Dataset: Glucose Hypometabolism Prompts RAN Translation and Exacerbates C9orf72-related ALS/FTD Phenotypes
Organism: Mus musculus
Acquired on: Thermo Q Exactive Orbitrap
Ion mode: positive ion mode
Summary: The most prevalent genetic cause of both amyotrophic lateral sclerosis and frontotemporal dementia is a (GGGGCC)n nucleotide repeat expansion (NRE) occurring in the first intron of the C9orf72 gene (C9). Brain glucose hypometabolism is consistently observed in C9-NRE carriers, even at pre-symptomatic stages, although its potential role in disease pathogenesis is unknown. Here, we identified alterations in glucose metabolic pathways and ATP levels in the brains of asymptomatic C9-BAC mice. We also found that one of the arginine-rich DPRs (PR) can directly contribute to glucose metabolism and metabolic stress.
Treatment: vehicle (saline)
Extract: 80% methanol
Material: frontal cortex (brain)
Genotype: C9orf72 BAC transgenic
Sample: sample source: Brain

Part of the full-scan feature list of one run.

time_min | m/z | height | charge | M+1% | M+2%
12.10 | 160.075 | 5.6e5 | 1 | 11 | -
12.12 | 132.102 | 8.8e5 | - | - | -
12.12 | 335.073 | 8.4e5 | 1 | 10 | -
12.14 | 447.066 | 2.7e6 | 1 | 12 | 3
12.14 | 151.625 | 7.4e5 | 2 | 17 | -
12.16 | 608.087 | 1.3e6 | 1 | 21 | 5
12.16 | 175.144 | 6.3e5 | 1 | 8 | -
12.16 | 625.114 | 5.6e5 | 1 | 21 | -
12.22 | 349.053 | 3.2e6 | 1 | 11 | 2
12.25 | 142.026 | 1.9e6 | - | - | -
12.25 | 137.045 | 9.5e5 | 1 | 6 | -
12.27 | 204.086 | 1.0e7 | 1 | 9 | 1
12.27 | 186.076 | 2.7e6 | 1 | 8 | -
12.27 | 138.055 | 1.3e6 | 1 | 9 | -
12.29 | 144.065 | 6.6e5 | 1 | 7 | -
12.33 | 144.982 | 1.6e6 | 1 | 4 | 43
12.33 | 416.859 | 5.2e5 | 1 | 7 | -
12.33 | 231.026 | 5.1e5 | 1 | 7 | -
12.35 | 248.052 | 6.8e5 | - | - | -
12.35 | 213.015 | 5.6e5 | 1 | 5 | -
12.37 | 324.058 | 1.3e6 | 1 | 10 | 1
12.39 | 83.060 | 2.2e6 | - | - | -
12.45 | 243.026 | 7.3e5 | 1 | 6 | -
12.49 | 203.150 | 5.7e5 | 1 | 9 | -
12.60 | 103.086 | 9.6e5 | - | - | -
12.64 | 83.060 | 2.0e6 | - | - | -
12.64 | 255.097 | 7.6e5 | - | - | -
12.66 | 273.036 | 1.3e6 | 1 | 9 | 2
12.66 | 219.005 | 7.3e5 | 1 | 9 | -
12.69 | 437.132 | 8.5e5 | 1 | 18 | 4
12.77 | 427.094 | 8.0e5 | 1 | 15 | 8
12.81 | 123.055 | 1.6e6 | - | - | -
12.92 | 114.091 | 1.4e6 | - | - | -
12.92 | 136.061 | 7.8e5 | - | - | -
13.01 | 386.046 | 5.1e5 | 1 | 10 | -
13.03 | 364.064 | 7.6e6 | 1 | 11 | 2
13.03 | 152.056 | 5.6e5 | 1 | 6 | 4
13.07 | 189.159 | 2.1e7 | 1 | 10 | -
13.07 | 118.086 | 1.4e6 | - | - | -
13.09 | 130.050 | 1.1e6 | - | - | -
13.11 | 261.036 | 7.1e5 | 1 | 9 | -
13.11 | 278.063 | 6.4e5 | 1 | 7 | -
13.13 | 83.060 | 2.2e6 | - | - | -
13.15 | 584.087 | 1.1e6 | 1 | 17 | 5
13.15 | 405.008 | 4.8e5 | 1 | 11 | -
13.32 | 83.060 | 2.2e6 | - | - | -
13.34 | 277.102 | 2.3e7 | 1 | 11 | 1
13.34 | 171.149 | 8.2e5 | - | - | -
13.36 | 299.084 | 5.3e5 | 1 | 13 | -
13.58 | 191.138 | 6.4e5 | 1 | 9 | -
13.60 | 613.157 | 2.3e6 | 1 | 23 | 9
13.60 | 307.082 | 4.9e5 | 2 | 24 | -
13.73 | 83.060 | 1.7e6 | - | - | -
13.84 | 156.076 | 7.5e5 | 1 | 7 | -
13.88 | 189.134 | 5.0e5 | 1 | 9 | -
13.92 | 238.037 | 6.2e5 | 1 | 7 | 4
13.92 | 112.087 | 5.5e5 | - | - | -
13.95 | 133.097 | 1.9e6 | 1 | 5 | -
13.95 | 116.070 | 8.5e5 | 1 | 6 | -
13.99 | 161.128 | 1.8e6 | - | - | -
13.99 | 136.061 | 7.2e5 | - | - | -
14.03 | 246.180 | 6.2e6 | 1 | 12 | -
14.03 | 336.139 | 7.1e5 | 1 | 15 | -
14.05 | 408.160 | 6.3e5 | 1 | 20 | -
14.07 | 305.097 | 2.6e7 | 1 | 12 | 2
14.07 | 327.079 | 7.9e6 | 1 | 12 | 2
14.07 | 631.168 | 5.9e6 | 1 | 25 | 6
14.07 | 343.052 | 9.7e5 | 1 | 11 | 8
14.07 | 144.101 | 6.8e5 | - | - | -
14.09 | 148.060 | 4.3e6 | 1 | 6 | 1
14.09 | 83.060 | 2.4e6 | - | - | -
14.15 | 161.128 | 1.1e7 | - | - | -
14.15 | 263.086 | 6.3e5 | 1 | 12 | -
14.22 | 161.128 | 1.5e7 | 1 | 8 | -
14.22 | 144.102 | 2.1e6 | 1 | 8 | -
14.24 | 171.149 | 8.0e5 | - | - | -
14.35 | 118.086 | 1.4e6 | - | - | -
14.37 | 444.030 | 1.3e6 | 1 | 12 | 3
14.46 | 338.029 | 6.7e5 | 1 | 9 | 5
14.57 | 83.060 | 1.5e6 | - | - | -
14.70 | 136.061 | 6.9e5 | - | - | -
14.74 | 112.087 | 6.1e5 | - | - | -
14.87 | 147.112 | 1.9e7 | 1 | 0 | -
14.87 | 156.076 | 8.2e5 | - | - | -
14.87 | 358.199 | 5.0e5 | 1 | 14 | 4
14.89 | 130.086 | 3.3e6 | 1 | 7 | -
14.89 | 148.116 | 1.4e6 | 1 | 2 | -
15.04 | 130.159 | 1.7e6 | - | - | -
15.04 | 147.076 | 1.5e6 | - | - | -
15.21 | 136.061 | 6.0e5 | - | - | -
15.32 | 114.091 | 1.5e6 | - | - | -
15.32 | 158.154 | 9.9e5 | - | - | -
15.32 | 464.080 | 4.7e5 | 1 | 16 | 3
15.34 | 83.060 | 1.6e6 | - | - | -
15.43 | 175.118 | 4.8e7 | 1 | 7 | -
15.43 | 176.116 | 6.8e5 | 1 | 6 | -
15.47 | 83.060 | 1.6e6 | - | - | -
15.47 | 171.149 | 8.1e5 | - | - | -
15.49 | 81.045 | 4.8e5 | - | - | -
15.53 | 340.018 | 5.1e5 | 1 | 8 | -
15.58 | 130.159 | 1.7e6 | - | - | -
15.84 | 112.087 | 6.3e5 | - | - | -
15.99 | 104.070 | 1.2e6 | - | - | -
16.41 | 105.042 | 6.6e5 | - | - | -
16.71 | 132.076 | 8.0e5 | - | - | -
16.77 | 144.982 | 5.5e5 | - | - | -
16.98 | 171.149 | 7.7e5 | - | - | -
17.07 | 158.154 | 8.9e5 | - | - | -
17.07 | 164.136 | 5.5e5 | - | - | -
17.29 | 180.159 | 1.8e6 | - | - | -
17.38 | 163.132 | 6.1e6 | - | - | -
